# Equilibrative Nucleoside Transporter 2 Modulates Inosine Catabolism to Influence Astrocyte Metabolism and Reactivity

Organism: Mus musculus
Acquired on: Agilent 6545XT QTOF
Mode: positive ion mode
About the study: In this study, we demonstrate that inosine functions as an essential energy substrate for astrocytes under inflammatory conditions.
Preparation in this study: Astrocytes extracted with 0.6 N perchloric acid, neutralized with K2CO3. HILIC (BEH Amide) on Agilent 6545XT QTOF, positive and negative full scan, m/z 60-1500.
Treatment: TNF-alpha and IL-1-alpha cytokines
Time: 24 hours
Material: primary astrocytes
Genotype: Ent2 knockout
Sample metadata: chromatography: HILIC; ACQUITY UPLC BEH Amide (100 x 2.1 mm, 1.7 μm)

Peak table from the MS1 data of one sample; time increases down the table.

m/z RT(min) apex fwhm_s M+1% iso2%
72.081 1.05 3.8e2 12 - -
97.065 1.05 3.6e2 3 - -
163.039 1.05 2.9e2 5 - -
134.063 1.06 3.1e2 5 - -
222.112 1.07 4.7e2 13 - -
74.096 1.08 3.6e2 12 - -
261.035 1.10 2.5e2 3 - -
728.878 1.11 4.6e2 18 - -
95.060 1.11 4.6e2 13 - -
147.989 1.11 3.5e2 4 - -
139.087 1.12 1.2e3 7 - -
286.997 1.12 8.8e2 3 - -
300.201 1.12 7.8e2 13 - -
100.112 1.12 3.7e2 8 - -
724.884 1.12 2.3e2 4 - -
133.086 1.12 1.7e3 11 - -
346.032 1.12 1.6e3 4 - -
366.000 1.13 1.1e3 3 - -
143.082 1.13 7.8e2 6 - -
226.180 1.13 5.2e2 14 - -
402.070 1.13 4.9e2 2 - -
227.223 1.14 1.4e3 14 - -
89.108 1.14 4.1e2 4 - -
386.083 1.15 5.4e2 8 - -
105.954 1.16 4.2e2 18 - -
85.910 1.16 3.2e2 4 - -
144.927 1.16 3.1e2 2 - -
399.346 1.18 6.0e2 8 - -
213.104 1.18 3.3e2 3 - -
227.126 1.19 3.1e2 3 - -
169.085 1.20 7.2e2 9 - -
228.195 1.20 5.7e2 13 - -
391.284 1.20 3.9e2 9 - -
375.934 1.21 5.5e2 20 - -
223.977 1.21 4.9e2 14 - -
253.178 1.21 3.7e2 5 - -
425.362 1.21 3.5e2 8 - -
721.926 1.21 2.6e2 4 - -
427.377 1.22 5.8e2 10 - -
155.070 1.22 4.2e2 9 - -
209.154 1.22 4.2e2 6 - -
139.051 1.22 3.6e2 9 - -
185.117 1.22 3.2e2 5 - -
255.191 1.22 3.1e2 5 - -
215.126 1.22 9.6e2 6 - -
226.158 1.22 5.7e2 5 - -
134.063 1.22 5.4e2 6 - -
166.060 1.22 4.5e2 8 - -
135.116 1.22 3.4e2 4 - -
57.034 1.22 3.4e2 5 - -
251.998 1.22 2.9e2 4 - -
57.070 1.22 2.8e2 2 - -
115.076 1.23 1.1e3 8 - -
201.102 1.23 1.1e3 10 - -
79.054 1.23 1.0e3 6 - -
109.101 1.23 8.6e2 8 - -
176.143 1.23 7.1e2 5 - -
101.040 1.23 6.8e2 4 - -
88.112 1.23 6.8e2 4 - -
139.972 1.23 6.6e2 12 - -
55.989 1.23 4.9e2 4 - -
277.180 1.23 4.8e2 4 - -
239.127 1.23 4.0e2 7 - -
373.936 1.23 3.7e2 19 - -
245.100 1.23 3.6e2 4 - -
85.910 1.23 3.5e2 3 - -
141.110 1.23 3.3e2 2 - -
237.147 1.23 3.1e2 3 - -
149.133 1.23 2.8e2 5 - -
59.049 1.24 1.3e3 7 - -
111.080 1.24 1.0e3 8 - -
288.289 1.24 9.2e2 6 - -
317.173 1.24 7.6e2 3 - -
153.091 1.24 6.4e2 10 - -
161.107 1.24 6.0e2 4 - -
179.106 1.24 5.7e2 5 - -
213.145 1.24 5.1e2 5 - -
96.080 1.24 5.0e2 4 - -
111.044 1.24 4.9e2 8 - -
165.090 1.24 4.8e2 4 - -
193.122 1.24 3.8e2 3 - -
144.082 1.24 3.2e2 3 - -
487.961 1.24 2.7e2 5 - -
74.096 1.25 1.4e3 5 - -
102.127 1.25 9.6e2 5 - -
139.075 1.25 8.3e2 8 - -
178.122 1.25 6.7e2 4 - -
168.137 1.25 5.0e2 3 - -
157.943 1.25 4.2e2 7 - -
204.139 1.25 4.0e2 4 - -
180.138 1.25 3.9e2 3 - -
198.186 1.25 3.5e2 3 - -
197.118 1.25 3.0e2 4 - -
162.127 1.26 1.7e3 5 - -
178.158 1.26 1.2e3 5 - -
83.050 1.26 1.2e3 4 - -
134.096 1.26 1.1e3 4 - -
159.059 1.26 9.7e2 4 - -
224.200 1.26 4.6e2 3 - -
155.107 1.26 4.3e2 10 - -
222.149 1.26 4.2e2 5 - -
374.944 1.26 4.2e2 4 - -
291.145 1.26 4.0e2 3 - -
346.125 1.26 3.7e2 2 - -
316.321 1.26 3.5e2 2 - -
240.196 1.26 3.3e2 3 - -
234.148 1.26 2.9e2 3 - -
313.161 1.26 2.6e2 3 - -
225.110 1.26 2.5e2 4 - -
95.086 1.26 1.4e3 9 - -
81.070 1.26 1.3e3 6 - -
106.065 1.26 1.3e3 4 - -
154.123 1.26 1.1e3 5 - -
167.107 1.26 1.1e3 8 - -
235.019 1.26 1.0e3 5 - -
113.060 1.26 1.0e3 10 - -
372.140 1.26 9.9e2 3 - -
212.143 1.26 9.7e2 5 - -
124.025 1.26 8.5e2 20 - -
176.875 1.26 8.4e2 5 - -
118.013 1.26 6.8e2 7 - -
461.042 1.26 6.5e2 3 - -
84.003 1.26 6.3e2 6 - -
181.123 1.26 5.8e2 10 - -
124.111 1.26 5.4e2 3 - -
126.091 1.26 5.2e2 4 - -
238.181 1.26 5.0e2 5 - -
211.133 1.26 4.7e2 7 - -
141.065 1.26 4.5e2 3 - -
270.978 1.26 4.4e2 3 - -
390.918 1.26 4.3e2 2 - -
203.976 1.26 3.7e2 5 - -
172.111 1.26 3.6e2 4 - -
101.070 1.27 1.8e3 4 - -
77.038 1.27 1.6e3 5 - -
107.072 1.27 1.6e3 5 - -
148.112 1.27 1.5e3 5 - -
152.107 1.27 1.5e3 5 - -
198.148 1.27 1.3e3 4 - -
120.081 1.27 1.2e3 5 - -
237.195 1.27 1.1e3 6 - -
128.107 1.27 1.0e3 2 - -
101.060 1.27 9.2e2 21 - -
183.101 1.27 6.8e2 7 - -
109.076 1.27 6.0e2 16 - -
114.091 1.27 5.9e2 17 - -
141.091 1.27 5.8e2 8 - -
191.154 1.27 5.6e2 3 - -
93.070 1.27 5.6e2 9 - -
100.952 1.27 5.0e2 4 - -
178.873 1.27 4.8e2 4 - -
172.096 1.27 4.8e2 2 - -
214.144 1.27 3.4e2 4 - -
311.146 1.27 2.7e2 4 - -
170.117 1.28 1.0e3 4 - -
99.044 1.28 9.7e2 11 - -
112.076 1.28 6.0e2 8 - -
94.065 1.28 5.6e2 4 - -
247.020 1.29 1.8e3 2 - -
95.060 1.29 1.6e3 2 - -
281.160 1.29 1.6e3 2 - -
480.800 1.29 1.5e3 2 - -
295.155 1.29 1.5e3 2 - -
153.138 1.29 1.2e3 3 - -
197.074 1.29 1.1e3 2 - -
249.135 1.29 1.0e3 2 - -
102.091 1.29 8.8e2 4 - -
265.131 1.29 8.0e2 2 - -
96.044 1.29 7.4e2 5 - -
55.054 1.29 6.3e2 11 - -
131.070 1.29 5.2e2 7 - -
348.029 1.30 1.8e3 2 - -
147.988 1.30 1.7e3 2 - -
115.056 1.30 1.6e3 2 - -
393.209 1.30 1.5e3 2 - -
98.060 1.30 1.4e3 3 - -
131.027 1.30 1.4e3 1 - -
472.275 1.30 1.3e3 2 - -
186.221 1.30 1.3e3 2 - -
249.157 1.30 1.3e3 2 - -
114.056 1.30 1.3e3 3 - -
212.236 1.30 1.3e3 2 - -
221.138 1.30 1.3e3 2 - -
159.082 1.30 1.2e3 2 - -
87.044 1.30 1.2e3 6 - -
365.156 1.30 1.2e3 2 - -
362.221 1.30 1.1e3 2 - -
524.273 1.30 1.1e3 2 - -
544.338 1.30 1.1e3 2 - -
384.234 1.30 1.0e3 2 - -
255.955 1.30 9.3e2 2 - -
299.985 1.30 8.9e2 4 - -
237.135 1.30 7.2e2 2 - -
74.060 1.30 6.9e2 2 - -
310.221 1.30 6.4e2 2 - -
78.034 1.30 5.8e2 2 - -
272.975 1.30 5.0e2 4 - -
507.300 1.30 4.5e2 3 - -
102.012 1.31 1.7e3 2 - -
163.042 1.31 1.1e3 2 - -
109.064 1.31 8.4e2 11 - -
113.071 1.31 6.7e2 3 - -
443.269 1.31 5.9e2 2 - -
550.822 1.31 1.6e3 2 55 -
90.012 1.31 1.6e3 2 - -
259.951 1.31 1.3e3 2 - -
439.278 1.31 1.2e3 2 - -
528.809 1.31 1.2e3 2 - -
602.835 1.31 1.2e3 2 47 -
646.861 1.31 1.1e3 2 62 -
416.266 1.31 1.1e3 2 - -
558.810 1.31 1.0e3 2 - -
429.766 1.31 9.7e2 2 - -
624.848 1.31 9.7e2 2 84 -
182.190 1.31 7.2e2 3 - -
465.282 1.31 4.5e2 2 - -
856.526 1.32 1.8e3 3 88 -
444.952 1.32 1.8e3 2 - -
605.871 1.32 1.8e3 2 - -
660.887 1.32 1.7e3 2 74 -
577.699 1.32 1.5e3 3 - -
682.901 1.32 1.5e3 3 68 -
606.715 1.32 1.5e3 2 - -
468.628 1.32 1.4e3 2 68 -
451.780 1.32 1.4e3 2 48 -
704.914 1.32 1.3e3 2 76 -
627.883 1.32 1.3e3 2 - -
453.951 1.32 1.2e3 2 87 -
497.978 1.32 1.1e3 2 74 -
668.874 1.32 1.0e3 2 65 -
649.896 1.32 1.0e3 2 - -
878.540 1.32 9.5e2 2 83 -
726.927 1.32 9.5e2 2 65 -
430.272 1.32 9.2e2 2 - -
580.822 1.32 8.8e2 2 - -
712.899 1.32 8.1e2 2 70 -
690.887 1.32 7.9e2 2 - -
512.653 1.32 7.8e2 3 93 -
548.682 1.32 7.7e2 2 - -
607.050 1.32 7.4e2 2 - -
671.909 1.32 6.7e2 2 - -
749.443 1.32 6.1e2 2 - -
734.913 1.32 5.3e2 2 - -
445.620 1.32 5.2e2 2 - -
475.955 1.32 5.1e2 2 - -
490.631 1.32 5.1e2 2 - -
483.637 1.33 1.2e3 2 - -
504.656 1.33 1.0e3 2 - -
621.056 1.33 1.0e3 2 - -
226.101 1.33 7.6e2 3 - -
527.663 1.33 4.9e2 3 - -
167.117 1.34 7.8e2 3 - -
285.097 1.34 6.9e2 6 - -
267.145 1.34 5.8e2 3 - -
316.284 1.34 5.0e2 2 - -
125.107 1.35 1.7e3 35 - -
223.977 1.35 6.2e2 9 - -
399.346 1.35 5.3e2 10 - -
100.040 1.36 1.6e3 5 - -
105.953 1.36 3.7e2 6 - -
650.396 1.36 1.7e3 6 58 -
606.869 1.36 9.7e2 6 - -
562.844 1.36 7.2e2 7 - -
115.076 1.36 6.6e2 10 - -
139.075 1.36 5.0e2 12 - -
760.459 1.36 4.4e2 4 - -
200.139 1.36 4.0e2 3 - -
228.194 1.36 3.7e2 10 - -
584.356 1.37 1.7e3 7 59 -
206.102 1.37 1.7e3 5 - -
672.407 1.37 1.6e3 5 59 -
200.094 1.37 1.5e3 3 - -
132.065 1.37 1.3e3 7 - -
103.955 1.37 9.0e2 9 - -
739.452 1.37 8.8e2 5 72 -
716.433 1.37 8.6e2 5 66 -
146.081 1.37 8.6e2 6 - -
540.832 1.37 6.9e2 5 - -
213.103 1.37 4.7e2 8 - -
313.185 1.37 4.1e2 5 - -
139.050 1.37 3.9e2 9 - -
259.074 1.37 3.5e2 3 - -
244.190 1.38 1.6e3 3 - -
694.420 1.38 1.3e3 5 55 -
97.065 1.38 1.3e3 12 - -
198.185 1.38 1.0e3 2 - -
717.439 1.38 8.9e2 4 43 -
528.332 1.38 8.7e2 3 58 -
827.505 1.38 8.5e2 3 70 -
783.479 1.38 8.3e2 4 79 -
269.159 1.38 6.8e2 5 - -
110.060 1.38 5.9e2 11 - -
427.377 1.38 5.1e2 11 - -
513.656 1.38 4.2e2 2 - -
209.154 1.38 3.6e2 5 - -
937.571 1.38 3.4e2 2 - -
376.258 1.38 3.4e2 3 - -
291.142 1.38 3.3e2 5 - -
543.007 1.39 1.3e3 3 77 -
805.492 1.39 1.0e3 3 70 -
761.466 1.39 8.7e2 4 85 -
203.139 1.39 7.5e2 5 - -
738.446 1.39 6.4e2 5 65 -
208.169 1.39 6.3e2 4 - -
93.070 1.39 6.0e2 11 - -
585.359 1.39 5.7e2 4 - -
871.530 1.39 5.5e2 3 70 -
893.544 1.39 5.1e2 3 - -
199.192 1.39 3.9e2 11 - -
142.122 1.39 3.9e2 9 - -
83.085 1.39 3.6e2 7 - -
689.760 1.40 1.6e3 4 103 -
704.436 1.40 1.3e3 4 123 -
719.111 1.40 1.1e3 4 86 -
144.065 1.40 8.0e2 7 - -
849.519 1.40 7.9e2 3 66 -
733.786 1.40 7.1e2 3 113 -
748.797 1.40 5.3e2 3 70 -
237.195 1.40 4.2e2 31 - -
915.556 1.40 4.1e2 3 72 -
107.086 1.40 3.7e2 9 - -
251.982 1.40 3.2e2 5 - -
144.012 1.41 4.7e2 7 - -
763.472 1.41 4.1e2 2 - -
143.117 1.41 3.9e2 9 - -
276.977 1.41 6.4e2 5 - -
155.070 1.41 3.8e2 9 - -
247.114 1.41 3.6e2 7 - -
327.179 1.41 3.0e2 8 - -
155.117 1.42 8.5e2 6 - -
183.102 1.42 4.6e2 14 - -
141.091 1.42 4.4e2 11 - -
79.054 1.42 3.8e2 12 - -
425.361 1.42 3.7e2 10 - -
84.045 1.43 1.1e3 10 - -
225.132 1.43 8.1e2 9 - -
153.091 1.43 4.4e2 7 - -
288.216 1.44 8.8e2 4 - -
277.163 1.44 4.0e2 2 - -
421.328 1.44 3.9e2 13 - -
211.132 1.44 3.4e2 8 - -
74.060 1.45 1.4e3 6 - -
104.071 1.45 1.1e3 10 - -
137.097 1.45 5.4e2 8 - -
94.065 1.45 3.8e2 8 - -
74.096 1.45 3.2e2 17 - -
271.074 1.45 2.9e2 2 - -
103.086 1.46 1.1e3 21 - -
235.119 1.46 7.2e2 5 - -
368.015 1.46 6.9e2 5 - -
212.164 1.46 6.8e2 4 - -
211.120 1.46 6.8e2 6 - -
83.050 1.46 5.4e2 4 - -
96.045 1.46 5.2e2 7 - -
391.284 1.46 4.3e2 9 - -
222.113 1.46 4.2e2 12 - -
84.974 1.46 3.6e2 5 - -
105.071 1.46 3.3e2 5 - -
128.070 1.46 1.8e3 8 - -
86.060 1.46 1.5e3 16 - -
116.071 1.46 4.6e2 10 - -
88.076 1.46 4.0e2 10 - -
141.066 1.46 4.0e2 3 - -
308.138 1.46 3.7e2 4 - -
250.987 1.46 3.6e2 7 - -
203.089 1.46 2.7e2 5 - -
111.044 1.47 9.4e2 4 - -
283.949 1.47 7.6e2 4 - -
54.034 1.47 4.3e2 4 - -
252.157 1.47 4.0e2 2 - -
112.076 1.48 2.5e2 3 - -
241.030 1.49 8.4e2 6 - -
371.264 1.49 8.3e2 4 - -
467.245 1.49 8.0e2 4 - -
269.197 1.49 3.0e2 6 - -
322.950 1.50 3.9e2 6 - -
546.999 1.50 2.7e2 3 - -
263.012 1.51 6.4e2 8 - -
300.968 1.52 1.4e3 8 - -
393.245 1.52 4.1e2 4 - -
306.976 1.53 5.3e2 7 - -
85.910 1.53 4.1e2 22 - -
129.023 1.54 1.5e3 10 - -
75.091 1.54 2.8e2 6 - -
120.055 1.55 3.4e2 5 - -
112.095 1.56 3.4e2 3 - -
213.032 1.56 3.9e2 10 - -
302.196 1.57 5.0e2 10 - -
159.007 1.57 4.3e2 7 - -
143.030 1.60 6.7e2 10 - -
421.328 1.61 2.3e2 2 - -
245.094 1.65 3.2e2 6 - -
80.050 1.66 1.2e3 7 - -
112.095 1.66 4.0e2 9 - -
84.045 1.66 1.3e3 10 - -
222.112 1.66 4.3e2 16 - -
250.891 1.66 3.2e2 5 - -
168.065 1.67 7.6e2 10 - -
130.086 1.67 4.6e2 17 - -
149.082 1.67 3.2e2 8 - -
